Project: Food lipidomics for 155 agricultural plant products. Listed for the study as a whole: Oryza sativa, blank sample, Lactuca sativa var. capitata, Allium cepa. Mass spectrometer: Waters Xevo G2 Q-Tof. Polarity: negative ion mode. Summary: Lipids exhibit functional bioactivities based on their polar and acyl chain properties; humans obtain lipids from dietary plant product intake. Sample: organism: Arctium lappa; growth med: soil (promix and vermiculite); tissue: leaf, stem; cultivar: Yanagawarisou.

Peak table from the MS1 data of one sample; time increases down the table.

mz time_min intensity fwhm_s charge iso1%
197.804 0.05 2.1e2 2 - -
184.955 0.06 2.8e2 2 - -
182.948 0.06 1.5e2 1 - -
141.868 0.07 3.3e2 4 - -
322.714 0.08 5.2e2 2 - -
166.908 0.09 1.8e2 3 - -
210.952 0.09 5.9e2 4 - -
180.840 0.09 3.9e2 7 - -
256.955 0.09 1.8e2 2 - -
137.012 0.09 1.5e2 3 - -
276.740 0.10 2.6e2 2 - -
206.970 0.11 3.5e2 3 - -
106.040 0.11 2.4e2 2 - -
253.000 0.12 3.0e2 2 - -
160.842 0.13 5.8e2 5 - -
176.844 0.13 6.7e2 7 - -
197.810 0.13 2.9e2 3 - -
322.717 0.14 3.1e2 2 - -
189.852 0.14 2.5e2 1 - -
219.842 0.14 2.4e2 3 - -
206.975 0.14 4.7e2 2 - -
320.716 0.15 3.4e2 3 - -
210.944 0.15 4.0e2 3 - -
195.810 0.16 2.8e2 2 - -
141.866 0.16 3.9e2 2 - -
341.042 0.16 1.8e2 1 - -
109.040 0.17 4.5e2 3 - -
134.864 0.17 4.3e2 4 - -
180.837 0.17 3.9e2 3 - -
144.877 0.17 1.8e2 2 - -
120.054 0.17 1.7e2 2 - -
221.837 0.18 2.4e2 2 - -
141.866 0.19 2.8e2 2 - -
182.838 0.19 1.9e2 2 - -
189.856 0.19 3.3e2 4 - -
109.043 0.20 3.6e2 3 - -
276.741 0.20 2.8e2 2 - -
143.865 0.20 1.6e2 2 - -
162.837 0.20 5.6e2 2 - -
180.839 0.21 5.2e2 3 - -
320.711 0.21 2.1e2 2 - -
109.040 0.21 6.1e2 2 - -
144.884 0.23 1.5e2 1 - -
106.039 0.23 1.7e2 3 - -
553.073 0.24 2.2e2 1 - -
342.116 0.24 2.0e2 1 - -
134.046 0.24 6.5e2 4 - -
353.086 0.25 4.3e2 2 - -
695.467 0.25 1.5e2 2 - -
114.989 0.25 4.6e2 4 - -
129.974 0.25 3.6e2 3 - -
836.341 0.25 1.6e2 6 - -
158.979 0.26 6.2e2 5 - -
145.950 0.26 5.1e2 2 - -
579.212 0.26 2.9e2 6 - -
109.043 0.26 2.9e2 2 - -
385.189 0.28 3.8e2 3 - -
174.952 0.28 2.4e2 4 - -
127.003 0.28 2.1e2 5 - -
309.131 0.31 6.7e2 5 - -
265.141 0.35 4.6e2 9 - -
411.204 0.36 3.7e2 4 - -
649.398 0.36 3.2e2 7 - -
213.113 0.36 2.6e2 6 - -
209.116 0.36 2.3e2 6 - -
671.326 0.36 2.1e2 9 - -
210.946 0.39 4.3e2 2 - -
513.103 0.40 2.8e2 10 - -
330.239 0.40 2.3e2 2 - -
109.040 0.41 4.9e2 3 - -
214.152 0.41 3.4e2 3 - -
136.861 0.41 3.1e2 4 - -
463.119 0.41 6.5e2 2 - -
136.865 0.41 4.2e2 4 - -
178.977 0.42 4.9e2 2 - -
230.761 0.42 2.7e2 2 - -
232.763 0.42 5.4e2 2 - -
285.041 0.42 1.8e2 2 - -
320.714 0.42 1.8e2 2 - -
276.739 0.43 3.8e2 3 - -
211.131 0.43 4.1e2 3 - -
515.118 0.43 3.5e2 2 - -
184.916 0.43 1.9e2 2 - -
573.290 0.44 5.0e2 2 - -
278.737 0.44 2.2e2 5 - -
330.237 0.45 2.6e2 1 - -
527.283 0.45 2.3e2 1 - -
523.300 0.45 2.0e2 1 - -
219.845 0.46 4.9e2 1 - -
191.057 0.46 4.6e2 2 - -
320.712 0.46 3.9e2 3 - -
221.046 0.46 5.9e2 4 - -
183.141 0.46 3.4e2 3 - -
141.864 0.46 2.5e2 1 - -
521.276 0.46 2.0e2 3 - -
160.843 0.46 3.0e2 3 - -
322.713 0.47 2.5e2 4 - -
211.134 0.48 5.9e2 6 - -
515.123 0.48 3.1e2 2 - -
162.838 0.48 2.9e2 2 - -
180.841 0.48 6.6e2 4 - -
187.862 0.48 3.2e2 3 - -
176.841 0.49 6.8e2 2 - -
329.234 0.49 6.6e2 1 - -
221.843 0.49 5.0e2 2 - -
178.979 0.49 3.5e2 3 - -
162.835 0.49 2.6e2 1 - -
132.867 0.50 3.2e2 6 - -
180.925 0.50 2.5e2 2 - -
160.842 0.51 4.9e2 6 - -
214.148 0.51 2.7e2 2 - -
299.000 0.51 2.1e2 3 - -
695.458 0.51 2.1e2 2 - -
137.010 0.51 1.6e2 3 - -
253.002 0.51 1.5e2 2 - -
136.861 0.51 1.8e2 1 - -
109.040 0.52 6.2e2 6 - -
515.122 0.53 4.5e2 1 - -
521.279 0.53 2.1e2 2 - -
527.286 0.53 1.8e2 2 - -
191.056 0.53 5.2e2 1 - -
197.806 0.53 3.4e2 4 - -
195.809 0.53 2.8e2 2 - -
213.145 0.54 4.4e2 2 - -
211.132 0.54 4.5e2 2 - -
206.967 0.55 4.5e2 2 - -
219.847 0.55 4.3e2 3 - -
144.882 0.55 1.8e2 2 - -
527.293 0.55 2.2e2 3 - -
124.054 0.56 3.4e2 3 - -
529.305 0.56 2.2e2 3 - -
256.951 0.56 4.3e2 3 - -
182.921 0.56 2.6e2 3 - -
322.718 0.57 2.9e2 2 - -
180.922 0.58 3.5e2 2 - -
182.955 0.58 3.2e2 2 - -
162.839 0.58 4.1e2 5 - -
239.062 0.59 2.3e2 1 - -
174.953 0.59 2.2e2 1 - -
252.995 0.60 2.8e2 2 - -
320.720 0.60 2.6e2 3 - -
191.056 0.61 3.5e2 5 - -
187.861 0.61 4.4e2 1 - -
160.839 0.61 3.1e2 2 - -
137.007 0.61 2.8e2 1 - -
322.709 0.61 2.1e2 3 - -
197.809 0.61 1.8e2 2 - -
180.840 0.62 5.3e2 5 - -
141.866 0.62 3.6e2 3 - -
182.922 0.63 4.0e2 3 - -
134.862 0.63 2.9e2 2 - -
221.039 0.64 1.7e2 2 - -
189.859 0.64 2.6e2 3 - -
143.864 0.64 2.8e2 2 - -
195.813 0.64 2.2e2 5 - -
132.868 0.65 5.6e2 1 - -
182.838 0.65 1.7e2 2 - -
195.810 0.66 4.1e2 3 - -
255.818 0.66 1.7e2 2 - -
515.114 0.67 5.7e2 2 - -
160.842 0.67 5.3e2 3 - -
164.831 0.67 3.9e2 2 - -
141.869 0.67 4.3e2 2 - -
180.921 0.68 4.1e2 5 - -
184.950 0.68 1.7e2 3 - -
180.840 0.68 5.6e2 11 - -
197.804 0.68 3.2e2 1 - -
206.975 0.68 2.7e2 3 - -
693.454 0.69 2.4e2 1 - -
136.862 0.69 2.1e2 3 - -
236.108 0.69 1.9e2 2 - -
206.971 0.70 4.1e2 2 - -
106.038 0.70 2.0e2 3 - -
134.866 0.70 4.3e2 7 - -
211.942 0.70 2.0e2 1 - -
136.866 0.71 3.3e2 3 - -
310.211 0.71 3.0e2 2 - -
276.739 0.72 3.5e2 1 - -
324.712 0.72 1.6e2 3 - -
299.006 0.73 2.2e2 2 - -
132.867 0.73 4.9e2 3 - -
291.198 0.73 3.9e2 2 - -
141.868 0.73 2.8e2 2 - -
293.179 0.73 5.9e2 3 - -
178.977 0.73 1.9e2 4 - -
109.037 0.74 3.2e2 2 - -
197.811 0.74 2.0e2 4 - -
320.721 0.74 1.8e2 2 - -
182.919 0.74 4.2e2 6 - -
294.177 0.75 4.1e2 1 - -
137.016 0.75 2.2e2 2 - -
206.974 0.75 4.2e2 3 - -
310.206 0.75 4.0e2 3 - -
160.845 0.75 3.1e2 4 - -
221.838 0.75 3.0e2 2 - -
793.433 0.76 2.9e2 1 - -
252.996 0.76 2.6e2 3 - -
191.055 0.76 2.0e2 3 - -
310.211 0.77 4.4e2 2 - -
341.050 0.77 2.4e2 3 - -
